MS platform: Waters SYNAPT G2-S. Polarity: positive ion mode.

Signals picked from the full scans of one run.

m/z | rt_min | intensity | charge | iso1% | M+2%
194.129 | 9.70 | 2.5e2 | - | - | -
282.279 | 9.78 | 1.5e3 | - | - | -
174.127 | 9.78 | 1.1e3 | - | - | -
201.073 | 9.78 | 9.4e2 | - | - | -
405.172 | 9.78 | 9.1e2 | - | - | -
185.114 | 9.78 | 8.3e2 | - | - | -
315.178 | 9.78 | 8.1e2 | - | - | -
398.240 | 9.78 | 7.9e2 | - | - | -
369.300 | 9.78 | 6.0e2 | - | - | -
300.788 | 9.78 | 5.5e2 | - | - | -
316.762 | 9.78 | 5.1e2 | - | - | -
352.803 | 9.78 | 4.9e2 | - | - | -
193.132 | 9.78 | 4.5e2 | - | - | -
401.142 | 9.78 | 4.5e2 | - | - | -
175.132 | 9.78 | 4.3e2 | - | - | -
384.749 | 9.78 | 4.1e2 | - | - | -
427.210 | 9.78 | 3.8e2 | - | - | -
137.071 | 9.78 | 3.6e2 | - | - | -
327.380 | 9.78 | 3.5e2 | - | - | -
465.173 | 9.78 | 3.2e2 | - | - | -
165.048 | 9.78 | 2.8e2 | - | - | -
373.217 | 9.78 | 2.6e2 | - | - | -
377.179 | 9.78 | 2.5e2 | - | - | -
200.863 | 9.83 | 1.6e3 | - | - | -
270.279 | 9.83 | 1.4e3 | - | - | -
250.177 | 9.83 | 9.6e2 | - | - | -
245.099 | 9.83 | 7.6e2 | - | - | -
333.276 | 9.83 | 7.0e2 | - | - | -
220.110 | 9.83 | 6.6e2 | - | - | -
162.102 | 9.83 | 6.4e2 | - | - | -
368.774 | 9.83 | 5.9e2 | - | - | -
232.810 | 9.83 | 5.3e2 | - | - | -
318.123 | 9.83 | 4.6e2 | - | - | -
376.217 | 9.83 | 4.3e2 | - | - | -
352.812 | 9.83 | 4.3e2 | - | - | -
145.105 | 9.83 | 4.0e2 | - | - | -
167.081 | 9.83 | 3.9e2 | - | - | -
258.279 | 9.83 | 3.8e2 | - | - | -
136.048 | 9.83 | 3.7e2 | - | - | -
187.093 | 9.83 | 3.5e2 | - | - | -
443.184 | 9.83 | 3.3e2 | - | - | -
533.218 | 9.83 | 3.0e2 | - | - | -
489.191 | 9.83 | 2.7e2 | - | - | -
551.630 | 9.89 | 2.3e3 | - | - | -
216.837 | 9.89 | 1.1e3 | - | - | -
341.245 | 9.89 | 1.1e3 | - | - | -
230.248 | 9.89 | 7.6e2 | - | - | -
243.120 | 9.89 | 7.3e2 | - | - | -
215.089 | 9.89 | 6.4e2 | - | - | -
336.837 | 9.89 | 6.1e2 | - | - | -
229.068 | 9.89 | 4.9e2 | - | - | -
284.821 | 9.89 | 4.7e2 | - | - | -
134.096 | 9.89 | 4.0e2 | - | - | -
247.169 | 9.89 | 3.6e2 | - | - | -
180.111 | 9.89 | 3.1e2 | - | - | -
421.203 | 9.89 | 2.6e2 | - | - | -
556.773 | 9.89 | 2.0e2 | - | - | -
230.144 | 9.97 | 6.7e2 | - | - | -
191.129 | 9.97 | 3.8e2 | - | - | -
157.084 | 9.97 | 3.2e2 | - | - | -
179.130 | 9.97 | 2.7e2 | - | - | -
120.081 | 9.97 | 2.6e2 | - | - | -
150.978 | 9.97 | 2.1e2 | - | - | -
457.350 | 10.03 | 1.8e3 | - | - | -
199.180 | 10.03 | 1.2e3 | - | - | -
385.272 | 10.03 | 1.2e3 | - | - | -
227.127 | 10.03 | 3.7e2 | - | - | -
135.092 | 10.03 | 3.6e2 | - | - | -
160.098 | 10.03 | 3.2e2 | - | - | -
126.078 | 10.03 | 2.5e2 | - | - | -
472.810 | 10.03 | 2.3e2 | - | - | -
637.242 | 10.03 | 2.2e2 | - | - | -
191.118 | 10.03 | 2.2e2 | - | - | -
166.084 | 10.11 | 1.8e3 | - | - | -
279.093 | 10.11 | 1.8e3 | 1 | 29 | -
261.109 | 10.11 | 1.2e3 | - | - | -
233.078 | 10.11 | 9.0e2 | - | - | -
176.118 | 10.11 | 7.7e2 | - | - | -
182.058 | 10.11 | 7.5e2 | - | - | -
126.066 | 10.11 | 4.6e2 | - | - | -
377.210 | 10.11 | 4.6e2 | - | - | -
302.078 | 10.11 | 4.1e2 | - | - | -
313.162 | 10.11 | 3.9e2 | - | - | -
190.135 | 10.11 | 2.8e2 | - | - | -
343.133 | 10.11 | 2.8e2 | - | - | -
167.092 | 10.11 | 2.3e2 | - | - | -
336.129 | 10.11 | 1.8e2 | - | - | -
273.094 | 10.17 | 2.0e3 | - | - | -
220.112 | 10.17 | 6.1e2 | - | - | -
125.071 | 10.17 | 5.8e2 | - | - | -
175.098 | 10.17 | 2.9e2 | - | - | -
164.128 | 10.17 | 2.5e2 | - | - | -
204.122 | 10.17 | 2.5e2 | - | - | -
141.102 | 10.17 | 2.0e2 | - | - | -
391.158 | 10.17 | 2.0e2 | - | - | -
441.318 | 10.24 | 1.2e3 | - | - | -
187.126 | 10.24 | 1.2e3 | - | - | -
111.092 | 10.24 | 9.2e2 | - | - | -
162.103 | 10.24 | 9.0e2 | - | - | -
261.131 | 10.24 | 7.2e2 | - | - | -
224.029 | 10.24 | 6.5e2 | - | - | -
166.110 | 10.24 | 3.6e2 | - | - | -
294.940 | 10.24 | 2.8e2 | - | - | -
639.258 | 10.24 | 2.2e2 | - | - | -
495.336 | 10.30 | 1.0e3 | - | - | -
397.292 | 10.30 | 8.6e2 | - | - | -
174.082 | 10.30 | 4.3e2 | - | - | -
259.152 | 10.30 | 2.7e2 | - | - | -
656.794 | 10.30 | 2.6e2 | - | - | -
382.315 | 10.36 | 6.5e2 | - | - | -
289.125 | 10.36 | 6.1e2 | - | - | -
326.883 | 10.36 | 5.5e2 | - | - | -
222.850 | 10.36 | 4.2e2 | - | - | -
165.139 | 10.36 | 3.4e2 | - | - | -
509.196 | 10.36 | 2.9e2 | - | - | -
766.754 | 10.36 | 2.8e2 | - | - | -
802.791 | 10.36 | 2.6e2 | - | - | -
214.112 | 10.36 | 2.4e2 | - | - | -
168.138 | 10.36 | 1.9e2 | - | - | -
181.108 | 10.36 | 1.7e2 | - | - | -
150.128 | 10.44 | 3.4e2 | - | - | -
352.101 | 10.44 | 3.3e2 | - | - | -
352.898 | 10.44 | 3.1e2 | - | - | -
353.209 | 10.44 | 3.0e2 | - | - | -
227.157 | 10.44 | 2.0e2 | - | - | -
342.855 | 10.49 | 4.2e2 | - | - | -
396.875 | 10.49 | 2.9e2 | - | - | -
345.184 | 10.49 | 2.2e2 | - | - | -
182.190 | 10.49 | 1.8e2 | - | - | -
139.123 | 10.57 | 5.8e2 | - | - | -
705.509 | 10.57 | 4.0e2 | - | - | -
152.081 | 10.57 | 3.3e2 | - | - | -
221.075 | 10.57 | 2.7e2 | - | - | -
274.171 | 10.57 | 2.6e2 | - | - | -
163.087 | 10.57 | 2.5e2 | - | - | -
204.126 | 10.57 | 2.1e2 | - | - | -
149.108 | 10.63 | 4.3e2 | - | - | -
559.089 | 10.63 | 3.2e2 | - | - | -
229.104 | 10.63 | 3.2e2 | - | - | -
287.145 | 10.63 | 3.1e2 | - | - | -
132.080 | 10.63 | 2.4e2 | - | - | -
241.105 | 10.63 | 2.0e2 | - | - | -
724.782 | 10.63 | 2.0e2 | - | - | -
152.107 | 10.63 | 1.9e2 | - | - | -
556.764 | 10.63 | 1.5e2 | - | - | -
333.151 | 10.71 | 4.6e2 | - | - | -
151.123 | 10.71 | 4.5e2 | - | - | -
202.134 | 10.71 | 2.6e2 | - | - | -
121.077 | 10.71 | 2.0e2 | - | - | -
349.179 | 10.71 | 1.9e2 | - | - | -
130.065 | 10.77 | 6.2e2 | - | - | -
262.180 | 10.77 | 3.3e2 | - | - | -
366.242 | 10.77 | 2.6e2 | - | - | -
558.094 | 10.77 | 2.2e2 | - | - | -
184.112 | 10.77 | 2.1e2 | - | - | -
172.153 | 10.77 | 2.0e2 | - | - | -
126.077 | 10.77 | 2.0e2 | - | - | -
363.104 | 10.77 | 1.9e2 | - | - | -
395.236 | 10.77 | 1.7e2 | - | - | -
638.212 | 10.82 | 1.7e3 | 1 | 33 | -
164.118 | 10.82 | 5.6e2 | - | - | -
376.219 | 10.82 | 3.6e2 | - | - | -
264.842 | 10.82 | 2.9e2 | - | - | -
259.078 | 10.82 | 2.9e2 | - | - | -
150.091 | 10.82 | 2.8e2 | - | - | -
181.134 | 10.82 | 2.7e2 | - | - | -
161.107 | 10.82 | 2.6e2 | - | - | -
609.257 | 10.82 | 2.0e2 | - | - | -
303.104 | 10.90 | 5.8e2 | - | - | -
338.341 | 10.90 | 5.1e2 | - | - | -
101.964 | 10.90 | 1.6e2 | - | - | -
126.087 | 10.96 | 2.8e2 | - | - | -
192.113 | 10.96 | 2.5e2 | - | - | -
329.195 | 10.96 | 2.4e2 | - | - | -
203.129 | 10.96 | 2.2e2 | - | - | -
441.295 | 11.04 | 1.8e3 | 1 | 29 | -
259.114 | 11.04 | 4.2e2 | - | - | -
520.817 | 11.04 | 3.5e2 | - | - | -
192.123 | 11.04 | 2.1e2 | - | - | -
190.107 | 11.04 | 1.9e2 | - | - | -
666.820 | 11.09 | 5.6e2 | - | - | -
421.149 | 11.09 | 5.6e2 | - | - | -
227.125 | 11.09 | 4.3e2 | - | - | -
181.114 | 11.09 | 3.0e2 | - | - | -
494.811 | 11.09 | 2.7e2 | - | - | -
178.098 | 11.09 | 2.3e2 | - | - | -
406.174 | 11.09 | 2.3e2 | - | - | -
786.822 | 11.09 | 1.9e2 | - | - | -
273.167 | 11.17 | 1.7e3 | - | - | -
333.094 | 11.17 | 1.2e3 | - | - | -
257.136 | 11.17 | 1.2e3 | - | - | -
377.120 | 11.17 | 1.0e3 | - | - | -
802.799 | 11.17 | 4.2e2 | - | - | -
383.126 | 11.17 | 4.1e2 | - | - | -
136.088 | 11.17 | 3.9e2 | - | - | -
133.076 | 11.17 | 3.6e2 | - | - | -
150.977 | 11.17 | 3.5e2 | - | - | -
181.073 | 11.17 | 3.0e2 | - | - | -
514.882 | 11.17 | 2.8e2 | - | - | -
245.117 | 11.17 | 2.5e2 | - | - | -
